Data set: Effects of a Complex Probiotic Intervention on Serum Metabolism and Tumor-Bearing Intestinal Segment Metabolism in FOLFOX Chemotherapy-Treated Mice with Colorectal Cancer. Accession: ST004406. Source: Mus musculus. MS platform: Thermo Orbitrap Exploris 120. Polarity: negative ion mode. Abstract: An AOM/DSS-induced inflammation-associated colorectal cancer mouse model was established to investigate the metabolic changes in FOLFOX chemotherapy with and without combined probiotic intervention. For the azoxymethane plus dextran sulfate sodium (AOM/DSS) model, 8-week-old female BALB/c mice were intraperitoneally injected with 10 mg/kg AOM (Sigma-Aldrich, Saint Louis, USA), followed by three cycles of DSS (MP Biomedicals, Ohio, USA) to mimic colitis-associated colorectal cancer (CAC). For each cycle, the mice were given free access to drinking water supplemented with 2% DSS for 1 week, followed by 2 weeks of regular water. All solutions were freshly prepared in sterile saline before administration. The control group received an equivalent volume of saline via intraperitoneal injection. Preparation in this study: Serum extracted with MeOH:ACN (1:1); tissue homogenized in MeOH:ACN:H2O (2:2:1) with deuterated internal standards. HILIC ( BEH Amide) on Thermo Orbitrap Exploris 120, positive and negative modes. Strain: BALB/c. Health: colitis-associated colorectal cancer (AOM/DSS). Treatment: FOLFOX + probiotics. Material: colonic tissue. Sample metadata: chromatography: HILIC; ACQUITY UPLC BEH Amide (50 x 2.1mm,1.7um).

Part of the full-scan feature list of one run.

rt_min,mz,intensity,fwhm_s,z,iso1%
0.37,133.991,1.8e6,5,-,-
0.37,263.022,1.6e6,3,-,-
0.37,499.198,1.5e6,3,-,-
0.37,629.453,1.3e6,5,-,-
0.37,669.426,1.2e6,3,-,-
0.37,181.994,1.1e6,3,-,-
0.37,232.077,1.1e6,3,-,-
0.37,279.257,8.5e5,3,-,-
0.37,693.428,8.5e5,3,-,-
0.37,845.526,8.4e5,4,-,-
0.37,824.548,7.7e5,3,-,-
0.37,121.971,7.0e5,5,-,-
0.37,95.952,6.9e5,5,-,-
0.37,502.250,6.7e5,6,-,-
0.37,156.004,6.2e5,10,-,-
0.37,791.484,6.2e5,3,-,-
0.37,327.288,4.9e5,4,-,-
0.37,117.928,4.3e5,8,-,-
0.37,460.307,3.8e5,3,-,-
0.39,472.290,1.8e6,3,-,-
0.39,494.274,1.7e6,3,-,-
0.39,443.173,1.6e6,3,-,-
0.39,206.045,1.2e6,6,-,-
0.39,245.066,1.0e6,3,-,-
0.39,98.024,7.7e5,44,-,-
0.39,474.260,5.9e5,7,-,-
0.39,245.038,5.9e5,5,-,-
0.39,415.178,4.4e5,3,-,-
0.39,248.972,4.4e5,13,-,-
0.39,137.010,4.3e5,17,-,-
0.39,449.288,3.9e5,5,-,-
0.39,582.457,3.8e5,5,-,-
0.40,197.154,1.8e6,4,-,-
0.40,232.058,1.6e6,3,-,-
0.40,515.303,1.5e6,3,-,-
0.40,532.254,1.4e6,3,-,-
0.40,185.154,1.4e6,3,-,-
0.40,86.024,1.0e6,3,-,-
0.40,401.289,9.3e5,3,-,-
0.40,148.040,9.1e5,12,-,-
0.40,100.004,8.8e5,9,-,-
0.40,765.505,4.2e5,7,-,-
0.40,304.115,4.0e5,5,-,-
0.40,789.505,4.0e5,7,-,-
0.41,317.211,1.2e6,3,-,-
0.41,421.236,1.0e6,5,-,-
0.41,233.066,8.7e5,4,-,-
0.41,296.118,8.5e5,5,-,-
0.41,254.054,6.1e5,6,-,-
0.41,91.056,5.9e5,3,-,-
0.42,202.017,1.4e6,3,-,-
0.42,493.242,9.3e5,3,-,-
0.42,169.123,9.0e5,3,-,-
0.42,429.247,7.2e5,5,-,-
0.42,289.570,6.4e5,2,-,-
0.42,346.168,5.1e5,3,-,-
0.42,394.061,4.7e5,3,-,-
0.42,277.180,3.4e5,3,-,-
0.42,263.040,2.7e5,4,-,-
0.43,509.272,1.7e6,3,-,-
0.43,455.263,1.7e6,6,1,30
0.43,533.274,1.7e6,6,1,36
0.43,269.211,1.6e6,5,-,-
0.43,350.103,1.6e6,3,-,-
0.43,453.247,1.5e6,6,-,-
0.43,85.029,1.3e6,5,-,-
0.43,487.290,1.2e6,3,-,-
0.43,513.287,1.1e6,7,-,-
0.43,637.251,1.0e6,3,-,-
0.43,193.107,9.3e5,2,-,-
0.43,83.013,7.1e5,3,-,-
0.43,204.029,6.5e5,9,-,-
0.43,335.222,5.8e5,5,-,-
0.43,210.982,5.7e5,6,-,-
0.43,689.313,5.1e5,2,-,-
0.43,459.168,4.9e5,4,-,-
0.43,682.319,3.6e5,4,-,-
0.43,357.092,3.2e5,3,-,-
0.43,227.164,3.0e5,3,-,-
0.44,447.250,1.8e6,3,-,-
0.44,115.003,1.7e6,6,-,-
0.44,364.051,1.4e6,3,-,-
0.44,359.221,6.9e5,4,-,-
0.44,167.107,5.9e5,3,-,-
0.44,511.362,4.9e5,4,-,-
0.44,545.277,3.4e5,6,-,-
0.45,277.122,1.4e6,3,-,-
0.45,221.081,1.4e6,3,-,-
0.45,243.195,1.2e6,3,-,-
0.45,303.596,1.0e6,3,-,-
0.45,629.292,9.2e5,3,-,-
0.45,271.959,8.8e5,3,-,-
0.45,269.961,8.6e5,3,-,-
0.45,269.943,8.5e5,3,-,-
0.45,270.945,8.3e5,3,-,-
0.45,628.185,7.7e5,3,-,-
0.45,180.841,7.5e5,5,-,-
0.45,178.843,6.7e5,5,-,-
0.45,453.230,6.5e5,3,-,-
0.45,155.107,6.5e5,3,-,-
0.45,311.221,5.0e5,3,-,-
0.45,641.328,4.7e5,3,-,-
0.45,237.149,4.4e5,2,-,-
0.45,644.158,4.3e5,3,-,-
0.45,431.139,3.6e5,3,-,-
0.45,255.011,3.6e5,3,-,-
0.45,821.567,3.0e5,7,-,-
0.46,267.195,1.7e6,4,-,-
0.46,425.253,1.0e6,7,-,-
0.46,333.110,8.8e5,3,-,-
0.46,140.986,8.5e5,9,-,-
0.46,272.943,8.1e5,3,-,-
0.46,360.128,7.4e5,3,-,-
0.46,173.118,6.9e5,3,-,-
0.46,265.180,6.4e5,4,-,-
0.46,134.894,4.7e5,15,-,-
0.46,172.957,4.2e5,3,-,-
0.46,112.051,3.0e5,40,-,-
0.47,129.092,1.6e6,4,-,-
0.47,457.152,8.2e5,7,1,26
0.47,101.060,6.4e5,3,-,-
0.47,313.237,5.8e5,8,-,-
0.47,217.002,4.9e5,11,-,-
0.47,509.346,4.7e5,3,-,-
0.47,390.194,4.7e5,5,-,-
0.47,455.245,4.6e5,3,-,-
0.47,265.147,3.8e5,7,-,-
0.47,210.007,3.3e5,3,-,-
0.47,229.143,2.0e5,5,-,-
0.47,783.515,1.8e5,6,-,-
0.48,599.281,9.2e5,3,-,-
0.48,639.277,8.1e5,3,-,-
0.48,268.929,6.4e5,3,-,-
0.48,279.613,5.0e5,5,-,-
0.48,547.106,4.4e5,5,-,-
0.48,245.564,3.6e5,5,-,-
0.48,388.179,3.3e5,5,-,-
0.48,141.091,2.7e5,3,-,-
0.48,296.081,2.1e5,8,-,-
0.48,182.988,1.6e5,5,-,-
0.50,509.150,1.9e6,5,1,25
0.50,255.070,1.9e6,5,2,21
0.50,666.287,1.8e6,5,1,30
0.50,444.082,1.8e6,3,2,31
0.50,253.063,1.5e6,9,2,24
0.50,673.282,1.4e6,4,1,39
0.50,349.076,1.3e6,5,2,35
0.50,135.029,1.2e6,6,-,-
0.50,210.985,1.1e6,4,-,-
0.50,613.261,7.9e5,3,-,-
0.50,395.045,7.5e5,4,-,-
0.50,270.927,7.0e5,3,-,-
0.50,201.996,6.3e5,5,-,-
0.50,591.008,6.2e5,3,-,-
0.50,699.161,5.9e5,3,-,-
0.50,621.220,5.3e5,3,-,-
0.50,625.297,5.2e5,3,-,-
0.50,531.132,4.9e5,5,-,-
0.50,239.016,4.7e5,3,-,-
0.50,218.012,3.8e5,4,-,-
0.50,721.309,3.7e5,4,-,-
0.50,217.970,2.7e5,5,-,-
0.50,208.064,2.6e5,3,-,-
0.50,181.011,2.5e5,5,-,-
0.50,196.985,2.5e5,3,-,-
0.50,515.194,2.2e5,4,-,-
0.50,147.066,2.1e5,4,-,-
0.51,612.988,1.5e6,3,1,25
0.51,606.980,1.5e6,3,-,-
0.51,199.022,1.4e6,5,-,-
0.51,416.969,1.3e6,3,1,14
0.51,344.985,1.3e6,4,-,-
0.51,445.090,1.3e6,4,2,36
0.51,257.027,1.1e6,4,-,-
0.51,635.199,1.1e6,4,1,27
0.51,202.017,7.6e5,3,-,-
0.51,273.001,7.3e5,3,-,-
0.51,309.986,7.0e5,4,-,-
0.51,688.299,6.7e5,5,-,-
0.51,644.936,6.4e5,3,-,-
0.51,251.999,5.2e5,6,-,-
0.51,686.283,4.9e5,5,-,-
0.51,214.995,4.6e5,3,-,-
0.51,719.293,4.5e5,3,-,-
0.51,541.226,4.4e5,5,-,-
0.51,840.955,4.1e5,3,-,-
0.51,246.576,4.0e5,5,-,-
0.51,199.133,3.7e5,6,-,-
0.51,701.177,3.6e5,4,-,-
0.51,226.959,3.4e5,3,-,-
0.51,271.006,3.3e5,4,-,-
0.51,167.001,3.2e5,3,-,-
0.51,264.090,2.8e5,6,-,-
0.51,216.944,2.8e5,4,-,-
0.51,254.990,2.8e5,3,-,-
0.51,142.025,2.8e5,17,-,-
0.51,194.990,2.5e5,3,-,-
0.51,563.209,2.2e5,3,-,-
0.51,955.517,2.2e5,5,-,-
0.52,106.041,1.2e6,13,-,-
